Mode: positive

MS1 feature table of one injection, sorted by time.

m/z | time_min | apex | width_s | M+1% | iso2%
124.960 | 11.39 | 9.1e0 | 21 | - | -
108.962 | 11.39 | 9.1e0 | 6 | - | -
118.960 | 11.39 | 6.1e0 | 5 | - | -
241.879 | 11.41 | 1.5e1 | 9 | - | -
116.970 | 11.41 | 1.4e1 | 6 | - | -
128.953 | 11.41 | 1.4e1 | 14 | - | -
184.923 | 11.41 | 1.3e1 | 12 | - | -
256.916 | 11.41 | 7.1e0 | 6 | - | -
248.865 | 11.41 | 6.1e0 | 7 | - | -
396.333 | 11.41 | 4.1e0 | 9 | - | -
102.092 | 11.43 | 8.1e0 | 9 | - | -
108.965 | 11.44 | 9.1e0 | 11 | - | -
153.959 | 11.48 | 1.8e1 | 5 | - | -
146.959 | 11.48 | 6.7e0 | 7 | - | -
250.867 | 11.50 | 1.7e1 | 6 | - | -
252.860 | 11.50 | 1.4e1 | 7 | - | -
154.966 | 11.51 | 1.8e1 | 18 | - | -
111.520 | 11.51 | 1.6e1 | 9 | - | -
286.909 | 11.51 | 6.1e0 | 9 | - | -
112.514 | 11.51 | 6.1e0 | 5 | - | -
149.935 | 11.53 | 1.3e1 | 13 | - | -
103.961 | 11.53 | 1.1e1 | 6 | - | -
223.988 | 11.58 | 9.1e0 | 6 | - | -
185.994 | 11.58 | 6.1e0 | 8 | - | -
241.890 | 11.60 | 1.5e1 | 11 | - | -
108.963 | 11.60 | 1.2e1 | 9 | - | -
116.955 | 11.60 | 7.8e0 | 10 | - | -
201.973 | 11.60 | 7.1e0 | 10 | - | -
103.965 | 11.61 | 8.1e0 | 11 | - | -
118.967 | 11.61 | 8.1e0 | 15 | - | -
153.129 | 11.65 | 9.1e0 | 16 | - | -
155.967 | 11.65 | 7.1e0 | 17 | - | -
281.054 | 11.65 | 6.1e0 | 7 | - | -
245.884 | 11.67 | 1.8e1 | 6 | - | -
391.287 | 11.68 | 1.2e1 | 16 | - | -
147.947 | 11.70 | 1.6e1 | 10 | - | -
158.003 | 11.70 | 6.1e0 | 7 | - | -
125.966 | 11.72 | 1.3e1 | 10 | - | -
188.979 | 11.72 | 1.0e1 | 6 | - | -
128.031 | 11.72 | 9.6e0 | 30 | - | -
112.518 | 11.72 | 7.1e0 | 11 | - | -
291.893 | 11.73 | 1.7e1 | 5 | - | -
119.958 | 11.73 | 1.1e1 | 9 | - | -
102.505 | 11.75 | 1.4e1 | 21 | - | -
109.968 | 11.75 | 9.1e0 | 17 | - | -
250.867 | 11.77 | 1.4e1 | 8 | - | -
102.508 | 11.78 | 1.9e1 | 16 | - | -
128.947 | 11.78 | 5.3e0 | 9 | - | -
265.892 | 11.78 | 5.1e0 | 11 | - | -
100.956 | 11.80 | 1.4e1 | 7 | - | -
187.925 | 11.80 | 1.4e1 | 6 | - | -
185.930 | 11.80 | 1.4e1 | 8 | - | -
181.923 | 11.80 | 1.0e1 | 13 | - | -
183.926 | 11.82 | 7.1e0 | 14 | - | -
489.255 | 11.82 | 3.0e0 | 8 | - | -
113.016 | 11.84 | 1.0e1 | 12 | - | -
112.958 | 11.84 | 9.5e0 | 12 | - | -
103.962 | 11.85 | 8.1e0 | 8 | - | -
178.992 | 11.85 | 7.6e0 | 4 | - | -
135.972 | 11.87 | 1.7e1 | 35 | - | -
179.068 | 11.87 | 6.1e0 | 6 | - | -
295.884 | 11.89 | 7.1e0 | 9 | - | -
141.985 | 11.90 | 1.4e1 | 8 | - | -
108.964 | 11.90 | 7.1e0 | 6 | - | -
100.361 | 11.90 | 5.8e0 | 9 | - | -
101.166 | 11.90 | 5.1e0 | 10 | - | -
121.960 | 11.90 | 3.0e0 | 8 | - | -
291.893 | 11.92 | 1.9e1 | 11 | - | -
498.390 | 11.92 | 1.2e1 | 5 | - | -
183.962 | 11.92 | 5.1e0 | 6 | - | -
142.989 | 11.94 | 2.1e1 | 9 | - | -
154.969 | 11.94 | 1.7e1 | 20 | - | -
396.329 | 11.94 | 1.2e1 | 6 | - | -
184.925 | 11.95 | 1.4e1 | 15 | - | -
116.964 | 11.95 | 1.0e1 | 9 | - | -
283.266 | 11.95 | 7.1e0 | 20 | - | -
454.375 | 11.97 | 1.3e1 | 6 | - | -
252.864 | 11.97 | 1.2e1 | 9 | - | -
156.994 | 11.97 | 9.1e0 | 11 | - | -
178.986 | 11.97 | 8.1e0 | 11 | - | -
111.518 | 11.99 | 1.2e1 | 13 | - | -
284.912 | 11.99 | 7.1e0 | 6 | - | -
133.931 | 11.99 | 6.1e0 | 8 | - | -
101.166 | 11.99 | 5.1e0 | 10 | - | -
410.344 | 12.01 | 1.6e1 | 5 | - | -
149.021 | 12.01 | 5.1e0 | 9 | - | -
100.630 | 12.01 | 4.1e0 | 14 | - | -
153.130 | 12.02 | 5.8e0 | 9 | - | -
171.157 | 12.02 | 4.1e0 | 10 | - | -
114.960 | 12.04 | 1.3e1 | 8 | - | -
366.322 | 12.06 | 1.5e1 | 9 | - | -
211.424 | 12.06 | 4.1e0 | 7 | - | -
126.969 | 12.07 | 7.1e0 | 8 | - | -
254.862 | 12.07 | 6.1e0 | 9 | - | -
106.907 | 12.07 | 6.1e0 | 9 | - | -
100.958 | 12.09 | 2.1e1 | 7 | - | -
181.930 | 12.09 | 8.1e0 | 15 | - | -
149.937 | 12.11 | 1.0e1 | 10 | - | -
297.084 | 12.11 | 9.0e0 | 7 | - | -
109.514 | 12.11 | 5.1e0 | 15 | - | -
616.474 | 12.11 | 4.1e0 | 8 | - | -
496.339 | 12.12 | 1.3e1 | 11 | - | -
125.965 | 12.12 | 1.2e1 | 23 | - | -
124.958 | 12.14 | 5.1e0 | 7 | - | -
272.878 | 12.14 | 5.1e0 | 12 | - | -
135.969 | 12.16 | 1.6e1 | 8 | - | -
128.950 | 12.16 | 5.1e0 | 10 | - | -
311.898 | 12.16 | 4.1e0 | 14 | - | -
110.981 | 12.16 | 3.0e0 | 6 | - | -
250.864 | 12.18 | 2.0e1 | 9 | - | -
179.068 | 12.18 | 9.1e0 | 15 | - | -
100.361 | 12.18 | 4.1e0 | 7 | - | -
144.958 | 12.19 | 7.2e0 | 10 | - | -
109.966 | 12.19 | 7.1e0 | 10 | - | -
371.309 | 12.19 | 4.1e0 | 11 | - | -
187.923 | 12.21 | 1.9e1 | 13 | - | -
156.992 | 12.23 | 9.1e0 | 6 | - | -
109.514 | 12.23 | 5.1e0 | 15 | - | -
391.287 | 12.24 | 1.5e1 | 29 | - | -
297.088 | 12.24 | 1.0e1 | 7 | - | -
252.864 | 12.26 | 1.3e1 | 15 | - | -
102.960 | 12.26 | 7.1e0 | 7 | - | -
244.883 | 12.26 | 6.1e0 | 6 | - | -
482.825 | 12.26 | 4.1e0 | 7 | - | -
241.887 | 12.29 | 1.6e1 | 17 | - | -
358.368 | 12.29 | 8.5e0 | 10 | - | -
101.101 | 12.29 | 8.3e0 | 8 | - | -
183.921 | 12.29 | 6.1e0 | 7 | - | -
181.926 | 12.31 | 1.0e1 | 20 | - | -
100.473 | 12.31 | 7.7e0 | 5 | - | -
101.073 | 12.33 | 2.1e1 | 22 | - | -
119.961 | 12.33 | 1.5e1 | 35 | - | -
284.903 | 12.33 | 1.2e1 | 6 | - | -
267.906 | 12.35 | 8.8e0 | 4 | - | -
149.988 | 12.36 | 3.0e0 | 8 | - | -
103.961 | 12.40 | 8.1e0 | 11 | - | -
154.968 | 12.41 | 1.5e1 | 16 | - | -
112.962 | 12.41 | 9.1e0 | 13 | - | -
188.977 | 12.41 | 7.9e0 | 5 | - | -
142.991 | 12.43 | 1.9e1 | 10 | - | -
185.925 | 12.43 | 1.6e1 | 13 | - | -
484.383 | 12.43 | 8.1e0 | 9 | - | -
111.973 | 12.43 | 7.1e0 | 14 | - | -
116.952 | 12.43 | 6.1e0 | 12 | - | -
291.893 | 12.46 | 1.6e1 | 6 | - | -
281.045 | 12.46 | 1.0e1 | 5 | - | -
153.958 | 12.46 | 1.0e1 | 17 | - | -
158.966 | 12.48 | 1.9e1 | 8 | - | -
223.069 | 12.48 | 1.3e1 | 8 | - | -
135.972 | 12.50 | 1.9e1 | 20 | - | -
156.989 | 12.50 | 8.1e0 | 8 | - | -
146.956 | 12.50 | 6.1e0 | 6 | - | -
111.968 | 12.50 | 4.1e0 | 8 | - | -
276.053 | 12.52 | 1.8e1 | 11 | - | -
114.962 | 12.52 | 1.6e1 | 6 | - | -
673.285 | 12.52 | 1.4e1 | 14 | - | -
383.082 | 12.52 | 1.4e1 | 3 | - | -
484.376 | 12.52 | 1.1e1 | 12 | - | -
102.967 | 12.52 | 5.1e0 | 11 | - | -
128.028 | 12.53 | 8.1e0 | 16 | - | -
244.881 | 12.53 | 7.1e0 | 8 | - | -
158.004 | 12.53 | 5.1e0 | 10 | - | -
297.086 | 12.55 | 2.0e1 | 9 | - | -
241.882 | 12.55 | 1.9e1 | 11 | - | -
109.969 | 12.55 | 9.1e0 | 11 | - | -
155.974 | 12.55 | 7.1e0 | 6 | - | -
254.860 | 12.55 | 4.1e0 | 5 | - | -
393.296 | 12.58 | 6.1e0 | 11 | - | -
103.965 | 12.60 | 1.2e1 | 11 | - | -
137.969 | 12.62 | 1.8e1 | 19 | - | -
498.404 | 12.62 | 4.1e0 | 9 | - | -
109.516 | 12.65 | 6.7e0 | 15 | - | -
252.860 | 12.70 | 1.5e1 | 12 | - | -
142.988 | 12.72 | 1.9e1 | 7 | - | -
100.961 | 12.72 | 1.7e1 | 22 | - | -
187.921 | 12.72 | 1.3e1 | 11 | - | -
250.864 | 12.74 | 1.4e1 | 6 | - | -
112.517 | 12.74 | 1.2e1 | 6 | - | -
161.969 | 12.74 | 9.1e0 | 11 | - | -
102.090 | 12.74 | 6.1e0 | 10 | - | -
154.972 | 12.75 | 1.3e1 | 15 | - | -
108.517 | 12.77 | 1.1e1 | 18 | - | -
313.915 | 12.79 | 8.1e0 | 11 | - | -
144.978 | 12.79 | 8.1e0 | 10 | - | -
137.965 | 12.80 | 1.7e1 | 32 | - | -
153.959 | 12.80 | 7.1e0 | 11 | - | -
128.033 | 12.80 | 5.1e0 | 7 | - | -
178.993 | 12.80 | 4.1e0 | 8 | - | -
291.887 | 12.82 | 1.6e1 | 8 | - | -
223.992 | 12.82 | 1.5e1 | 10 | - | -
116.965 | 12.82 | 9.1e0 | 9 | - | -
102.007 | 12.82 | 7.1e0 | 6 | - | -
112.517 | 12.86 | 9.1e0 | 4 | - | -
484.385 | 12.87 | 6.1e0 | 9 | - | -
572.445 | 12.87 | 4.1e0 | 9 | - | -
187.928 | 12.89 | 1.6e1 | 11 | - | -
100.235 | 12.89 | 7.1e0 | 10 | - | -
111.520 | 12.91 | 1.6e1 | 10 | - | -
185.924 | 12.91 | 1.1e1 | 12 | - | -
128.954 | 12.91 | 7.1e0 | 7 | - | -
149.938 | 12.92 | 1.3e1 | 9 | - | -
614.491 | 12.92 | 5.1e0 | 6 | - | -
291.890 | 12.94 | 1.4e1 | 6 | - | -
184.926 | 12.94 | 1.0e1 | 12 | - | -
141.989 | 12.96 | 1.5e1 | 7 | - | -
187.931 | 12.96 | 1.1e1 | 21 | - | -
153.962 | 12.96 | 8.7e0 | 8 | - | -
440.351 | 12.96 | 8.1e0 | 12 | - | -
155.973 | 12.96 | 5.1e0 | 12 | - | -
170.099 | 12.96 | 5.1e0 | 6 | - | -
108.962 | 12.96 | 5.1e0 | 11 | - | -
335.282 | 12.96 | 3.0e0 | 10 | - | -
252.859 | 12.97 | 1.6e1 | 9 | - | -
153.128 | 12.97 | 1.0e1 | 33 | - | -
142.992 | 13.01 | 1.9e1 | 29 | - | -
391.290 | 13.01 | 1.0e1 | 5 | - | -
181.930 | 13.03 | 9.1e0 | 8 | - | -
634.453 | 13.04 | 1.6e1 | 4 | - | -
112.957 | 13.04 | 5.1e0 | 26 | - | -
250.862 | 13.08 | 1.6e1 | 21 | - | -
149.020 | 13.08 | 1.1e1 | 10 | - | -
313.905 | 13.08 | 1.0e1 | 8 | - | -
141.984 | 13.09 | 2.0e1 | 17 | - | -
102.506 | 13.09 | 1.5e1 | 21 | - | -
147.951 | 13.09 | 1.3e1 | 13 | - | -
100.854 | 13.09 | 3.0e0 | 9 | - | -
100.959 | 13.11 | 1.6e1 | 7 | - | -
297.082 | 13.11 | 9.1e0 | 9 | - | -
114.957 | 13.11 | 7.1e0 | 13 | - | -
267.901 | 13.13 | 8.1e0 | 12 | - | -
702.522 | 13.14 | 1.3e1 | 6 | - | -
223.985 | 13.16 | 1.4e1 | 5 | - | -
112.516 | 13.16 | 8.1e0 | 13 | - | -
133.932 | 13.16 | 4.1e0 | 11 | - | -
101.069 | 13.18 | 1.7e1 | 4 | - | -
119.958 | 13.18 | 9.1e0 | 10 | - | -
184.925 | 13.18 | 9.1e0 | 11 | - | -
281.045 | 13.18 | 9.0e0 | 15 | - | -
109.513 | 13.18 | 6.1e0 | 16 | - | -
391.287 | 13.21 | 1.2e1 | 13 | - | -
487.297 | 13.21 | 8.1e0 | 13 | - | -
125.970 | 13.21 | 6.1e0 | 27 | - | -
128.029 | 13.21 | 6.1e0 | 11 | - | -
100.116 | 13.21 | 5.1e0 | 10 | - | -
135.974 | 13.23 | 1.7e1 | 18 | - | -
293.883 | 13.25 | 1.1e1 | 8 | - | -
295.884 | 13.26 | 1.0e1 | 7 | - | -
113.018 | 13.26 | 7.1e0 | 8 | - | -
658.510 | 13.28 | 1.5e1 | 15 | - | -
103.964 | 13.28 | 5.1e0 | 7 | - | -
100.956 | 13.30 | 1.2e1 | 4 | - | -
223.989 | 13.35 | 1.4e1 | 15 | - | -
149.938 | 13.35 | 1.2e1 | 9 | - | -
281.048 | 13.35 | 8.9e0 | 9 | - | -
484.387 | 13.35 | 8.1e0 | 14 | - | -
128.035 | 13.35 | 7.1e0 | 13 | - | -
111.518 | 13.37 | 1.3e1 | 11 | - | -
246.873 | 13.37 | 7.1e0 | 10 | - | -
185.987 | 13.37 | 6.7e0 | 13 | - | -
245.884 | 13.38 | 2.1e1 | 7 | - | -
153.131 | 13.38 | 6.7e0 | 10 | - | -
149.019 | 13.38 | 6.1e0 | 7 | - | -
282.276 | 13.42 | 1.2e1 | 10 | - | -
172.982 | 13.42 | 1.1e1 | 10 | - | -
111.119 | 13.42 | 9.9e0 | 7 | - | -
170.098 | 13.42 | 4.1e0 | 9 | - | -
526.424 | 13.43 | 1.6e1 | 11 | - | -
111.522 | 13.45 | 1.7e1 | 6 | - | -
101.069 | 13.45 | 1.6e1 | 5 | - | -
147.943 | 13.47 | 1.9e1 | 9 | - | -
641.271 | 13.47 | 1.8e1 | 8 | - | -
114.962 | 13.47 | 1.4e1 | 7 | - | -
185.923 | 13.47 | 9.1e0 | 8 | - | -
313.904 | 13.47 | 8.1e0 | 15 | - | -
102.010 | 13.48 | 9.1e0 | 8 | - | -
186.922 | 13.48 | 7.5e0 | 12 | - | -
137.968 | 13.50 | 1.3e1 | 16 | - | -
124.965 | 13.50 | 7.1e0 | 11 | - | -
103.958 | 13.50 | 6.1e0 | 8 | - | -
215.894 | 13.50 | 5.1e0 | 13 | - | -
761.578 | 13.50 | 5.1e0 | 10 | - | -
142.988 | 13.52 | 2.1e1 | 9 | - | -
108.515 | 13.52 | 1.1e1 | 17 | - | -
283.854 | 13.54 | 6.1e0 | 9 | - | -
141.958 | 13.55 | 2.1e1 | 9 | - | -
282.280 | 13.55 | 1.8e1 | 6 | - | -
286.904 | 13.59 | 5.1e0 | 12 | - | -
356.389 | 13.62 | 1.2e1 | 11 | - | -
703.534 | 13.64 | 1.6e1 | 8 | - | -
297.085 | 13.64 | 1.0e1 | 10 | - | -
244.886 | 13.64 | 9.1e0 | 10 | - | -
655.275 | 13.65 | 1.3e1 | 13 | - | -
100.574 | 13.65 | 3.2e0 | 6 | - | -
245.880 | 13.67 | 2.0e1 | 12 | - | -
241.888 | 13.67 | 1.5e1 | 14 | - | -
119.960 | 13.67 | 1.1e1 | 8 | - | -
834.623 | 13.69 | 1.0e1 | 13 | - | -
748.571 | 13.69 | 7.1e0 | 10 | - | -
293.895 | 13.71 | 9.1e0 | 8 | - | -
584.482 | 13.71 | 9.1e0 | 9 | - | -
112.517 | 13.71 | 6.7e0 | 4 | - | -
149.027 | 13.71 | 6.1e0 | 12 | - | -
171.150 | 13.71 | 6.1e0 | 7 | - | -
482.406 | 13.72 | 1.7e1 | 7 | - | -
137.963 | 13.72 | 9.7e0 | 15 | - | -
188.980 | 13.72 | 8.1e0 | 4 | - | -
109.515 | 13.74 | 6.1e0 | 23 | - | -
172.984 | 13.76 | 1.1e1 | 10 | - | -
124.961 | 13.76 | 5.9e0 | 10 | - | -
100.351 | 13.76 | 4.1e0 | 7 | - | -
100.958 | 13.77 | 1.4e1 | 7 | - | -
394.357 | 13.79 | 9.1e0 | 12 | - | -
250.867 | 13.81 | 1.7e1 | 15 | - | -
438.365 | 13.81 | 1.3e1 | 11 | - | -
729.531 | 13.81 | 1.1e1 | 10 | - | -
128.031 | 13.81 | 9.1e0 | 9 | - | -
114.964 | 13.81 | 8.0e0 | 15 | - | -
161.973 | 13.82 | 6.1e0 | 7 | - | -
749.594 | 13.82 | 5.1e0 | 7 | - | -
616.493 | 13.84 | 1.6e1 | 5 | - | -
185.923 | 13.84 | 1.2e1 | 9 | - | -
597.446 | 13.84 | 9.1e0 | 7 | - | -
103.957 | 13.84 | 8.0e0 | 7 | - | -
135.967 | 13.86 | 9.1e0 | 9 | - | -
179.072 | 13.86 | 7.1e0 | 21 | - | -
245.884 | 13.88 | 2.0e1 | 10 | - | -
111.519 | 13.88 | 1.4e1 | 6 | - | -
102.511 | 13.88 | 9.1e0 | 7 | - | -
223.986 | 13.89 | 1.8e1 | 8 | - | -
142.989 | 13.91 | 1.9e1 | 21 | - | -
641.487 | 13.91 | 1.4e1 | 9 | - | -
183.968 | 13.91 | 9.1e0 | 13 | - | -
584.475 | 13.91 | 9.1e0 | 16 | - | -
731.578 | 13.91 | 6.1e0 | 9 | - | -
153.125 | 13.93 | 9.1e0 | 15 | - | -
103.960 | 13.93 | 8.9e0 | 16 | - | -
119.955 | 13.94 | 6.1e0 | 11 | - | -
619.449 | 13.96 | 6.1e0 | 10 | - | -
791.614 | 13.98 | 1.2e1 | 14 | - | -
171.150 | 13.98 | 9.1e0 | 9 | - | -
584.475 | 13.98 | 9.1e0 | 16 | - | -
466.396 | 13.98 | 8.4e0 | 12 | - | -
199.175 | 13.98 | 5.1e0 | 8 | - | -
101.219 | 13.98 | 5.1e0 | 5 | - | -
283.259 | 13.99 | 1.4e1 | 9 | - | -
111.519 | 13.99 | 9.1e0 | 6 | - | -
454.374 | 13.99 | 8.1e0 | 11 | - | -
528.426 | 14.01 | 1.0e1 | 11 | - | -
410.348 | 14.01 | 8.1e0 | 6 | - | -
751.520 | 14.03 | 1.0e1 | 7 | - | -
671.266 | 14.05 | 1.5e1 | 15 | - | -
141.986 | 14.05 | 1.4e1 | 6 | - | -
484.387 | 14.05 | 7.1e0 | 12 | - | -
313.902 | 14.06 | 8.3e0 | 12 | - | -
114.957 | 14.06 | 7.2e0 | 13 | - | -
685.505 | 14.08 | 1.7e1 | 8 | - | -
452.382 | 14.08 | 1.6e1 | 5 | - | -
137.960 | 14.08 | 1.0e1 | 5 | - | -
717.563 | 14.08 | 1.0e1 | 7 | - | -
118.960 | 14.08 | 5.8e0 | 7 | - | -
153.952 | 14.08 | 5.1e0 | 4 | - | -
154.972 | 14.10 | 4.1e0 | 8 | - | -
391.292 | 14.11 | 1.3e1 | 8 | - | -
187.921 | 14.11 | 1.1e1 | 9 | - | -
108.515 | 14.13 | 1.0e1 | 10 | - | -
628.505 | 14.13 | 9.1e0 | 11 | - | -
291.894 | 14.15 | 8.1e0 | 5 | - | -
113.015 | 14.15 | 4.7e0 | 6 | - | -
673.532 | 14.15 | 4.2e0 | 9 | - | -
144.982 | 14.16 | 7.1e0 | 9 | - | -
619.431 | 14.16 | 6.1e0 | 11 | - | -
114.075 | 14.16 | 4.1e0 | 8 | - | -
584.481 | 14.18 | 1.0e1 | 10 | - | -
412.207 | 14.18 | 5.1e0 | 9 | - | -
553.430 | 14.20 | 9.1e0 | 7 | - | -
153.130 | 14.20 | 6.1e0 | 7 | - | -
600.465 | 14.20 | 3.0e0 | 7 | - | -
284.907 | 14.22 | 1.0e1 | 9 | - | -
338.338 | 14.22 | 8.8e0 | 9 | - | -
158.961 | 14.22 | 8.1e0 | 6 | - | -
156.989 | 14.22 | 6.6e0 | 16 | - | -
181.930 | 14.22 | 5.1e0 | 15 | - | -
541.439 | 14.22 | 4.1e0 | 10 | - | -
135.970 | 14.23 | 1.6e1 | 18 | - | -
147.933 | 14.23 | 1.1e1 | 7 | - | -
111.525 | 14.23 | 1.0e1 | 3 | - | -
128.031 | 14.23 | 8.1e0 | 15 | - | -
137.965 | 14.23 | 8.1e0 | 12 | - | -
141.955 | 14.25 | 2.0e1 | 8 | - | -
147.938 | 14.25 | 1.3e1 | 12 | - | -
137.961 | 14.27 | 6.9e0 | 10 | - | -
102.091 | 14.30 | 1.3e1 | 11 | - | -
394.340 | 14.30 | 8.1e0 | 14 | - | -
355.077 | 14.30 | 4.1e0 | 5 | - | -
263.901 | 14.30 | 3.0e0 | 11 | - | -
187.927 | 14.32 | 1.4e1 | 12 | - | -
102.130 | 14.32 | 4.1e0 | 17 | - | -
142.989 | 14.35 | 1.2e1 | 6 | - | -
716.549 | 14.35 | 1.1e1 | 11 | - | -
553.410 | 14.35 | 8.1e0 | 7 | - | -
